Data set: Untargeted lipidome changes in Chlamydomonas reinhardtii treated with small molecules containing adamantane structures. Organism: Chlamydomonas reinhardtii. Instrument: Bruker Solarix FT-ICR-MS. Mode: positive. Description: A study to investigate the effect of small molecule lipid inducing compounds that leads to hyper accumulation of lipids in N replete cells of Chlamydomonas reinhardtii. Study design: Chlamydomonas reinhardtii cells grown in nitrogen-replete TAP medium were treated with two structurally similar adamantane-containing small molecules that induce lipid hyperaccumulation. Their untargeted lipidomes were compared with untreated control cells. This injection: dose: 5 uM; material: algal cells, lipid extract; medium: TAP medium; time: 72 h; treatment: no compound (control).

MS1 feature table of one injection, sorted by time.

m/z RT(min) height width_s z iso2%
647.765 58.60 2.4e6 10 - -
647.304 58.60 1.8e6 5 2 -
1928.339 58.67 4.4e6 19 - -
648.328 58.67 2.0e6 8 - -
648.398 58.68 2.2e6 8 - -
647.944 58.70 1.7e6 7 - -
1940.865 58.84 4.6e6 19 - -
1924.200 58.84 3.0e6 19 - -
1932.497 58.86 5.3e6 19 - -
1945.078 58.88 2.9e6 19 - -
647.942 58.96 1.8e6 4 - -
647.787 59.12 2.3e6 6 - -
647.422 59.19 1.7e6 7 - -
647.856 59.45 1.8e6 5 - -
1936.697 59.49 5.8e6 7 - -
1940.890 59.51 4.6e6 7 - -
1945.102 59.51 2.9e6 7 - -
647.837 59.51 2.0e6 7 - -
1945.145 59.57 3.0e6 39 - -
1924.270 59.58 3.0e6 37 - -
1924.217 59.61 3.1e6 4 - -
